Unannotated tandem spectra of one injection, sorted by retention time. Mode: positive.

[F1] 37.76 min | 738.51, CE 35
597.51/100  598.51/37

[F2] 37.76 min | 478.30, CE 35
337.34/100  338.33/16  460.15/4

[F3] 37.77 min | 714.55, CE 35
696.39/100  573.45/68  574.52/20  534.46/15  697.39/4
601.55/4  600.47/3  516.57/2

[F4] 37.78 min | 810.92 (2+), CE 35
736.63/100  680.10/60  1164.61/21  737.54/20  788.16/20
722.68/18  666.16/18  681.07/12  1165.58/12  1065.62/11
1221.55/9  793.63/8  727.68/7  1222.63/6  667.09/5
994.52/4  1166.62/4  308.22/3

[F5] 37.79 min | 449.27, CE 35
337.31/100  431.12/33  169.11/7  263.27/5  245.24/5
338.34/3

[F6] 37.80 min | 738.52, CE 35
597.53/100  598.57/32

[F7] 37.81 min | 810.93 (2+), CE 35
736.69/100  680.58/35  679.86/34  737.54/20  1164.64/19
788.17/14  793.52/13  1165.65/11  722.42/10  1221.63/9
665.81/9  666.63/9  1065.53/9  723.10/7  1222.67/5
727.77/5  681.55/5  1066.68/4

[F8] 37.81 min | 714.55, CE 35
696.35/100  573.46/61  574.53/25  534.42/14  600.69/3
697.25/3  552.04/3  601.61/2  516.66/2

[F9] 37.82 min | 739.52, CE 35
597.52/100  598.52/40  599.49/7

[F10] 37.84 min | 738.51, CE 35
597.48/100  598.50/33

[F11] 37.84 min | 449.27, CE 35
337.34/100  431.12/31  169.12/6  245.35/5  263.31/4
187.08/3  338.32/2

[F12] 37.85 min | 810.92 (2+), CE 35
736.41/100  737.08/93  679.89/55  680.62/54  666.10/29
1164.61/27  788.14/24  1165.65/20  722.41/16  1221.55/14
723.07/14  1065.54/12  727.73/10  793.21/10  1222.73/10
1066.59/9  738.08/8  788.95/7

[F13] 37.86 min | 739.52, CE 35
597.48/100  598.53/50  599.61/7

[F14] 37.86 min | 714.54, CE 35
696.43/100  573.49/72  574.59/22  534.41/16  601.47/4
516.57/3  600.51/3  552.10/2

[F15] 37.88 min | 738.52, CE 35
597.51/100  598.56/36

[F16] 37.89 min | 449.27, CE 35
337.35/100  431.15/34  169.10/8  245.29/7  263.31/4
338.46/3

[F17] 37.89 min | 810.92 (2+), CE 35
736.69/100  680.09/70  737.63/19  1164.62/19  788.17/16
666.12/15  1165.64/14  681.23/14  722.71/13  1221.73/11
1065.50/8  1222.67/8  789.04/7  727.73/6  793.22/5
1066.49/5  794.11/5  308.32/4

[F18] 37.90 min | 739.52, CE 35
597.50/100  598.49/40  599.60/6

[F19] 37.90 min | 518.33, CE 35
500.42/100  184.06/48  501.47/26

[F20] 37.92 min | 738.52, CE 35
597.49/100  598.51/30

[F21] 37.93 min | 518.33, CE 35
500.37/100  184.12/46  501.52/24  185.15/2

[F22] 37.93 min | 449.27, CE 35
337.31/100  431.14/32  169.10/9  245.33/5  263.36/4
187.06/2

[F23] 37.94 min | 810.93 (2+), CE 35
736.63/100  680.11/52  737.59/19  1164.60/17  722.74/13
681.10/12  666.09/10  1165.65/10  788.61/8  1065.54/7
1221.62/7  787.90/7  793.24/6  723.67/5  1066.54/5
727.80/4  666.99/4  1222.64/4

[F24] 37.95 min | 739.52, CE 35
597.47/100  598.48/42  599.59/7

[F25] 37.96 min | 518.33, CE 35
500.36/100  184.12/45  501.39/25  185.19/3

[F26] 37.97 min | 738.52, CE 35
597.51/100  598.58/33

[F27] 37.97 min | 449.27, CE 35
337.34/100  431.10/32  169.05/9  245.28/5  263.25/4
187.18/3

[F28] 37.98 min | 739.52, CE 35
597.51/100  598.51/41  599.55/8

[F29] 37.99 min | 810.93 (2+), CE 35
736.63/100  680.07/58  666.07/20  737.59/18  1164.55/18
788.11/15  722.60/13  681.06/12  793.20/11  1165.54/8
1065.48/8  1166.57/7  1221.59/7  1066.49/7  788.94/6
1222.63/5  723.44/5  994.53/4

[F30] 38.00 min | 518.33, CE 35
500.38/100  184.08/41  501.39/29

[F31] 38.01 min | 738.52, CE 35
597.46/100  598.48/32

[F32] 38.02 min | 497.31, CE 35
335.29/100  479.25/33  443.40/31  261.24/23  461.33/21
369.37/20  351.31/17  336.42/17  243.30/14  173.17/10
317.27/9  333.25/8  327.41/8  303.34/8  387.34/7
377.45/7  405.31/6  480.28/6

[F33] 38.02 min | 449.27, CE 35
337.32/100  431.13/32  169.07/9  263.42/5  245.30/5
187.06/3  338.41/3

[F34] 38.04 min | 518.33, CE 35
500.42/100  184.07/41  501.49/25  185.14/2

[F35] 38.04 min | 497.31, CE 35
335.29/100  479.28/31  443.36/29  461.35/27  369.33/23
261.21/20  336.29/20  351.28/17  243.23/10  303.34/9
317.29/8  333.37/8  327.28/8  444.46/8  405.40/8
425.25/8  159.20/8  187.23/7

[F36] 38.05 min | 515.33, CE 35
497.29/100  353.44/36  479.34/14  419.23/13  461.39/12
261.28/8  335.26/8  405.30/7  443.46/7  395.56/5
437.23/5  341.45/5  359.23/4  377.32/3  369.39/3
343.59/3  482.49/3  333.40/2

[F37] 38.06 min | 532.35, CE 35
497.23/100  353.22/97  261.34/15  335.32/15  243.29/7
515.20/6

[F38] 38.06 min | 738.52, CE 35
597.45/100  598.46/31

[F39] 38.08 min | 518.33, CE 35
500.40/100  184.10/42  501.41/25  185.11/2

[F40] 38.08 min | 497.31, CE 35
335.36/100  479.26/28  443.41/26  461.44/22  351.43/18
369.27/17  336.46/16  261.29/14  303.36/11  243.26/11
173.21/10  377.27/9  187.10/8  327.32/7  333.24/7
201.24/6  185.20/6  199.29/6

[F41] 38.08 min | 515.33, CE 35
497.28/100  353.38/35  419.35/13  461.32/11  479.31/9
405.27/9  261.34/7  437.34/6  443.42/5  335.25/5
371.45/4  498.33/4  243.34/4  387.35/4  423.23/4
395.20/2  317.53/2  369.25/2

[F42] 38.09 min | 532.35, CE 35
353.28/100  497.31/99  335.34/18  261.40/14  243.32/9
514.70/4  515.35/4  479.40/2

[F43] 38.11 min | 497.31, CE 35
335.26/100  479.27/29  443.27/29  461.37/24  261.29/20
369.36/17  336.31/15  351.34/14  333.34/11  303.31/10
315.43/9  243.27/9  387.43/9  317.37/8  159.12/8
377.33/7  185.13/7  173.15/7

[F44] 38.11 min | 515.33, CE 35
497.25/100  353.28/40  479.38/16  419.32/11  405.30/10
261.27/9  461.38/8  335.32/6  395.36/4  377.27/4
387.16/4  437.42/4  443.23/3  243.31/3  299.45/3
423.32/2  403.37/2

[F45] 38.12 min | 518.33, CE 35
500.35/100  184.15/42  501.49/21

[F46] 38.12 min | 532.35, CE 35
353.20/100  497.28/99  335.36/17  261.38/13  243.37/8
515.27/6  514.52/4  479.34/2

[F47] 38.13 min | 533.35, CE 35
497.27/100  353.25/86  498.37/22  335.30/15  354.33/15
514.90/12  261.29/12  243.26/6  336.35/3  277.22/3
262.41/2

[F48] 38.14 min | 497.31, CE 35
335.32/100  479.31/30  443.42/30  461.33/28  336.34/25
369.38/19  351.29/17  261.37/16  243.19/12  185.27/9
333.23/9  405.26/9  303.31/9  173.17/8  387.35/8
327.49/7  377.35/7  183.16/7

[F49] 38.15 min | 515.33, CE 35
497.34/100  353.42/41  419.36/13  479.32/12  405.40/10
461.31/10  443.46/8  261.34/7  335.36/7  243.40/5
369.33/2  498.41/2

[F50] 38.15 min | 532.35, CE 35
497.26/100  353.26/95  335.31/19  261.25/14  243.35/7
514.72/4  515.38/4

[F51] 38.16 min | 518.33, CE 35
500.37/100  184.16/40  501.45/25  185.25/2

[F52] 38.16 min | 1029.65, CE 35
965.22/100  793.09/35  579.39/27  474.33/12  995.23/10
698.03/7

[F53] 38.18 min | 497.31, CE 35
335.29/100  443.39/30  461.26/21  261.23/20  479.29/20
351.31/18  336.42/16  369.42/15  243.32/10  327.36/9
303.31/8  173.15/8  425.32/7  301.34/6  405.31/6
333.37/6  241.30/6  341.33/6

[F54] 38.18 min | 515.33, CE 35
497.35/100  353.32/47  479.23/16  461.39/13  419.45/11
261.32/10  443.43/6  405.31/5  335.34/5  423.36/4
437.23/4  377.43/4  395.54/3  387.28/3  279.31/3
498.47/2  371.09/2

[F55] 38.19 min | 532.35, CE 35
353.29/100  497.31/95  335.36/17  261.39/16  243.24/7
514.95/7

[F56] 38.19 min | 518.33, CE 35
500.32/100  184.08/40  501.42/27  185.14/2

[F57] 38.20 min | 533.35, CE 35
497.31/100  353.28/86  498.26/18  354.30/17  335.29/11
261.29/10  514.68/8  243.26/7  515.37/5  277.40/4
336.47/2

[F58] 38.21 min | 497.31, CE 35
335.27/100  443.38/32  479.27/31  461.30/22  369.43/22
261.26/20  351.26/18  336.32/18  243.24/12  315.40/11
327.38/9  303.18/9  333.25/9  159.25/9  187.19/8
173.27/8  183.10/8  345.41/7

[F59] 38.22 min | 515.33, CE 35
497.38/100  353.33/31  461.32/19  479.26/15  419.32/9
261.31/7  395.16/4  437.36/4  335.33/4  449.58/3
405.22/3  243.26/3  297.36/2  443.29/2  175.30/2

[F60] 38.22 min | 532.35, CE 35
497.29/100  353.28/95  335.30/18  261.24/16  515.13/7
243.38/7  479.33/3  514.29/2

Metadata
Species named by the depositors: Glycine max
Mass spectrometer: LTQ-FT (Thermo Fisher Scientific)
This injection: tissue: green seed; organism: Glycine max; cultivar: Kamogawashichiri
Dataset: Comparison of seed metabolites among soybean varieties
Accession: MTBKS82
